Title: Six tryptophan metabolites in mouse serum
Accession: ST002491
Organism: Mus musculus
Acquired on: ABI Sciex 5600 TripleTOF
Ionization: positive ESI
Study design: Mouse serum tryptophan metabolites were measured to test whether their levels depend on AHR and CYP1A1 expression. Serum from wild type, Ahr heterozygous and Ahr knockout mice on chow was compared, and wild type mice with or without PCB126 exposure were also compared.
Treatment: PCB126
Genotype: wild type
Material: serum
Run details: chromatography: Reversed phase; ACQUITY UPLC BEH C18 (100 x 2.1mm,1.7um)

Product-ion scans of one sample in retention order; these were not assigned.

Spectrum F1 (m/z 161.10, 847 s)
Mass         Relative
77.0418      46
79.0532      140
84.9592      194
91.0551      200
105.0618     646
115.0510     113
119.0820     57
131.0553     240
133.0606     424
133.1000     364
146.0830     349
161.1020     1000

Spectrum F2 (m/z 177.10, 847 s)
Mass         Relative
59.9332      72
94.9014      649
101.0585     281
121.0206     205
129.0702     318
135.9255     1000
149.0195     569

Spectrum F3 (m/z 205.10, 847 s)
Mass         Relative
67.0540      57
123.0799     1000
128.0595     53
149.0217     107
149.0936     71
157.0984     44
163.1144     60

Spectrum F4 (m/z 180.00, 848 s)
Mass         Relative
65.0407      377
73.0263      1000
79.0576      833

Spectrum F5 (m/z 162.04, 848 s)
Mass         Relative
70.0629      219
70.0716      82
73.0274      1000
99.9674      197
116.0699     713
127.9765     148
144.0628     157
146.0920     357

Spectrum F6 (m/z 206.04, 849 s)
Mass         Relative
123.0803     1000
124.0844     882
150.0292     384
160.0958     397

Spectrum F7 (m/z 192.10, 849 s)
Mass         Relative
192.0679     1000

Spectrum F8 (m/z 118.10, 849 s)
Mass         Relative
58.0644      1000
59.0714      239
59.9290      169
61.9251      61
71.9283      87
72.9407      165
76.9302      191

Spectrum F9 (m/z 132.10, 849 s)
Mass         Relative
62.9280      1000
90.9070      46
103.9544     273

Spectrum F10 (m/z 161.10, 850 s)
Mass         Relative
79.0510      1000
81.0708      289
89.0407      303
91.0582      230
118.0438     349
131.0466     736
146.0731     583
146.0827     583

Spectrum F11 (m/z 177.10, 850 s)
Mass         Relative
91.0545      87
94.8977      887
135.9258     159
149.0217     1000

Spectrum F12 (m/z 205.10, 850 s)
Mass         Relative
91.0560      84
105.0729     100
123.0787     1000
149.0247     95

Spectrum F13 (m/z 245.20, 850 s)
Mass         Relative
245.2239     1000

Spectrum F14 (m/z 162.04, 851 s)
Mass         Relative
73.0271      1000
99.9705      117
116.0711     595

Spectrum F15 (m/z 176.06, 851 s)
Mass         Relative
161.1184     1000

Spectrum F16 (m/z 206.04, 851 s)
Mass         Relative
102.9415     152
123.0750     1000
124.0799     669
146.9755     729

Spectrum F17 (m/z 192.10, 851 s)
Mass         Relative
73.0255      1000

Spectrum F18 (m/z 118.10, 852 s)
Mass         Relative
58.0650      1000
59.0708      381
59.9300      472
76.9347      452
98.9615      85

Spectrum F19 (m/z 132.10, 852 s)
Mass         Relative
61.9262      49
62.9268      1000
90.9001      79
103.9526     126

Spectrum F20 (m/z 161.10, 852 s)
Mass         Relative
81.0782      278
105.0676     436
133.0711     267
145.0733     140
145.0826     186
146.0679     93
146.0875     374
161.1002     1000

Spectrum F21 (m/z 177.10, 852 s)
Mass         Relative
91.0529      156
94.9004      479
135.9268     382
147.0414     596
149.0204     1000

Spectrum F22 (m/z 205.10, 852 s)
Mass         Relative
91.0558      73
123.0808     1000
149.0197     125

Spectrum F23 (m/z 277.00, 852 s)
Mass         Relative
86.0959      178
125.0010     514
151.0041     142
156.9760     153
170.9947     216
181.0236     312
209.9319     243
223.9951     167
235.1665     523
239.9992     195
240.1016     1000
241.0934     132
256.0246     512
269.0016     242

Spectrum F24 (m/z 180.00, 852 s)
Mass         Relative
138.0970     1000

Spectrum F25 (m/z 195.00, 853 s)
Mass         Relative
65.0366      123
67.0571      42
77.0378      340
93.0313      135
95.0490      721
121.0283     753
123.0731     339
149.0596     239
167.0693     1000

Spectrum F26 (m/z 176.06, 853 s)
Mass         Relative
120.0825     346
144.0818     569
146.0940     955
147.0929     575
160.1062     1000

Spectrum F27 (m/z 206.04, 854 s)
Mass         Relative
102.9434     305
115.0756     483
123.0813     1000

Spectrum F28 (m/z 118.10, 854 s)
Mass         Relative
56.0470      40
57.9330      41
58.0643      1000
59.0719      196
59.0772      41
59.9296      262
61.9263      63
72.9334      220
76.9295      215
76.9372      71

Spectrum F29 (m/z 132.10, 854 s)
Mass         Relative
55.9335      107
61.9252      282
62.9288      1000
90.8977      410
102.9527     145
103.9540     470
103.9642     97

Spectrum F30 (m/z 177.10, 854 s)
Mass         Relative
91.0513      46
93.0352      141
94.8980      620
117.0715     394
121.0978     107
128.9559     166
135.9267     1000
149.0315     385

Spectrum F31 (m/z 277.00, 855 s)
Mass         Relative
57.0702      109
121.1040     64
142.0735     63
159.0804     142
163.0757     67
170.9922     96
179.1074     277
183.1143     88
189.1261     64
201.1268     83
208.9236     63
235.1682     1000
240.1006     226
256.0234     185

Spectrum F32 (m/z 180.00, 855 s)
Mass         Relative
79.0527      63
138.9642     1000

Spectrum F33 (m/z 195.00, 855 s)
Mass         Relative
77.0361      557
89.0577      95
91.0506      138
93.0349      223
95.0490      568
121.0227     127
121.0314     1000
121.1003     127
135.1148     134
139.0382     374
149.0583     708
167.0668     716
177.0851     154
177.1621     77

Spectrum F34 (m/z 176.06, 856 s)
Mass         Relative
93.8976      383
160.1159     1000

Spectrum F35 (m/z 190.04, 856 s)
Mass         Relative
62.9316      467
103.9577     1000

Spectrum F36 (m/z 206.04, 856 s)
Mass         Relative
77.0371      500
123.0794     1000
150.0235     349

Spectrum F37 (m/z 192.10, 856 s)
Mass         Relative
73.0268      1000
133.0683     245

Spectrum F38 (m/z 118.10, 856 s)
Mass         Relative
57.9351      86
58.0640      1000
58.9441      154
59.0718      361
59.9296      306
61.9301      207
71.9306      43
72.9358      289
76.9319      176

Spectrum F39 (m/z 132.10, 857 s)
Mass         Relative
61.9286      172
62.9284      1000
72.9349      156
90.8952      209
90.9035      139
103.9529     447
103.9626     75

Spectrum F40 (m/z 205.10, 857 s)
Mass         Relative
91.0581      136
117.0708     88
123.0792     1000
135.1131     71
149.0276     149
159.1155     102
187.1463     111

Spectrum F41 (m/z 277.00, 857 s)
Mass         Relative
67.0517      59
124.9990     73
135.1139     101
147.1190     70
159.0784     64
177.1281     58
179.1060     116
203.1381     82
235.1723     1000
239.9844     67
240.0985     257
256.0146     185
259.2158     209
269.0105     178

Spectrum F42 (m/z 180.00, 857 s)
Mass         Relative
73.0283      1000

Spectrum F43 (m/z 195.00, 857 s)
Mass         Relative
77.0377      368
79.0503      74
81.0735      75
93.0331      200
95.0484      516
121.0284     503
121.0776     68
123.0789     117
147.0466     101
149.0623     228
163.0717     1000
167.0682     535
167.0783     122
177.0881     598

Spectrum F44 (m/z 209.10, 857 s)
Mass         Relative
69.0668      108
109.1045     271
123.0801     432
126.9640     439
149.9046     715
153.0207     160
153.1167     160
165.0716     1000
167.9083     336

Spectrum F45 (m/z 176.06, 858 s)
Mass         Relative
77.0444      1000

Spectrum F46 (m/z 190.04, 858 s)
Mass         Relative
190.1705     1000

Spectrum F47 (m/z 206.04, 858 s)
Mass         Relative
123.0823     797
124.0820     1000

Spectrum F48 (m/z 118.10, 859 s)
Mass         Relative
58.0649      1000
59.0730      227
59.9301      263
61.9286      69
72.9350      75
76.9324      51

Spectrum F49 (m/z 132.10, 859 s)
Mass         Relative
61.9267      91
62.9277      1000
90.9020      206
103.9504     299
103.9572     59

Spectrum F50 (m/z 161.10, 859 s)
Mass         Relative
65.0402      150
77.0397      81
90.0459      59
118.0440     134
133.0658     606
133.1011     285
145.0668     223
145.0779     149
146.0848     224
161.1012     1000

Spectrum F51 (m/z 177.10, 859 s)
Mass         Relative
65.0375      458
77.0395      43
91.0535      1000
93.0732      95
94.9003      144
121.1019     163
135.1154     115
135.9235     663
149.0198     395
149.0352     241

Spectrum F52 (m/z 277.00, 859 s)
Mass         Relative
57.0690      386
79.0564      446
93.0749      290
95.0826      147
102.0879     203
109.1029     524
137.9688     236
172.9876     396
235.1658     1000
235.1836     154
256.0211     321

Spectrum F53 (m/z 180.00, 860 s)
Mass         Relative
180.1000     1000

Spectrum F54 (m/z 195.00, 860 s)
Mass         Relative
75.0449      80
77.0379      640
91.0536      66
95.0482      401
121.0284     630
121.0674     515
123.0784     77
135.1183     120
147.0396     112
149.0601     664
153.0196     114
163.0735     1000
167.0703     785
177.0902     324

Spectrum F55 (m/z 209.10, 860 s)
Mass         Relative
55.0528      966
81.0715      586
95.0823      212
97.0968      214
132.9014     1000
152.0869     535
153.1227     537
209.1016     627

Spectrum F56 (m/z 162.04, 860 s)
Mass         Relative
70.0620      181
72.0442      252
73.0273      1000
98.9617      108
116.0691     617
126.9646     61
144.0722     97
146.0985     180
147.0814     98

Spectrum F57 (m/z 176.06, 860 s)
Mass         Relative
134.9237     1000
160.1120     272
161.1277     410

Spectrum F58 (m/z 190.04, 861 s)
Mass         Relative
144.0569     1000

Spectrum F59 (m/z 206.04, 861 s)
Mass         Relative
65.0424      198
73.0303      314
77.0350      287
94.0739      158
123.0790     362
124.0770     364
149.0265     199
150.0336     1000

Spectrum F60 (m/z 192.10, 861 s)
Mass         Relative
192.1780     1000

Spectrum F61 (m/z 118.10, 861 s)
Mass         Relative
58.0635      1000
59.0720      324
59.9298      180
61.9270      123
61.9312      49
71.9283      105
72.9354      106
76.9326      278
98.9547      62

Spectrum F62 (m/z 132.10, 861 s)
Mass         Relative
55.9302      55
62.9284      1000
90.9071      175
103.9575     374

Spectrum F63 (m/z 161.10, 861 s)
Mass         Relative
56.9626      312
77.0405      726
105.0686     989
119.0856     451
133.0998     795
146.0846     1000
146.0919     500

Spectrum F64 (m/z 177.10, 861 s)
Mass         Relative
65.0377      90
79.0538      132
94.9008      617
115.0572     559
121.0991     82
131.0890     256
135.9254     651
149.0243     1000

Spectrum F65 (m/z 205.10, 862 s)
Mass         Relative
65.0387      115
93.0318      133
121.0248     157
121.1004     51
123.0780     439
149.0222     1000

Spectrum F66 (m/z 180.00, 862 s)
Mass         Relative
152.1042     1000

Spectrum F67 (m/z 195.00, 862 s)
Mass         Relative
51.0237      127
65.0369      48
77.0333      104
77.0392      382
89.0580      149
95.0477      447
121.0325     544
133.0864     137
149.0564     531
161.0967     151
163.0738     1000
167.0676     879

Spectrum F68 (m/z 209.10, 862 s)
Mass         Relative
107.0886     841
121.0960     895
151.0901     1000

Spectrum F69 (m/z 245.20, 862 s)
Mass         Relative
245.1114     1000
245.1280     143

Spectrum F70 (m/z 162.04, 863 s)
Mass         Relative
72.0412      53
73.0278      1000
116.0666     913

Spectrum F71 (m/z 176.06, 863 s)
Mass         Relative
130.0548     1000

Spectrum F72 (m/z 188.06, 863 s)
Mass         Relative
102.9617     1000

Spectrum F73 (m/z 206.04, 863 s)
Mass         Relative
149.0236     1000

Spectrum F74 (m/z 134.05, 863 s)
Mass         Relative
64.9230      1000

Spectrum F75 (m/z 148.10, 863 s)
Mass         Relative
148.0843     1000
148.1126     333

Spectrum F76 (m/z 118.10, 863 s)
Mass         Relative
58.0640      1000
76.9289      147

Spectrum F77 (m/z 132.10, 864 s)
Mass         Relative
62.9292      1000
103.9491     490

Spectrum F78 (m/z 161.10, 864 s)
Mass         Relative
105.0703     808
146.0814     952
161.1001     1000

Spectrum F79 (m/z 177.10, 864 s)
Mass         Relative
65.0402      1000

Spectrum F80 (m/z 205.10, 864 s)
Mass         Relative
93.0651      123
123.0802     1000
149.0250     625

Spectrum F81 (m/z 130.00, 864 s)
Mass         Relative
59.9280      1000

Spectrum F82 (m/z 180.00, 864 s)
Mass         Relative
180.1035     1000

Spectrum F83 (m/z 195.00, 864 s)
Mass         Relative
93.0284      243
95.0479      429
105.0667     193
107.0875     391
121.0257     519
121.0622     69
167.0665     1000
177.0910     84

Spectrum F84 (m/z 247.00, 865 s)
Mass         Relative
115.0810     1000

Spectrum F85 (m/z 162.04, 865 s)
Mass         Relative
73.0262      1000
116.0703     327

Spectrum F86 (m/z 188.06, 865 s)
Mass         Relative
59.9295      1000

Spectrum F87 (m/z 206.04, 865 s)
Mass         Relative
123.0847     1000

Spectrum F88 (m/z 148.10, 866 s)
Mass         Relative
148.0839     1000

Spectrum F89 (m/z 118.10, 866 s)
Mass         Relative
58.0648      1000
59.0728      202

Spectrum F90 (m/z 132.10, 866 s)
Mass         Relative
62.9289      1000
102.9584     339

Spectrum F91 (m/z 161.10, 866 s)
Mass         Relative
161.1149     1000
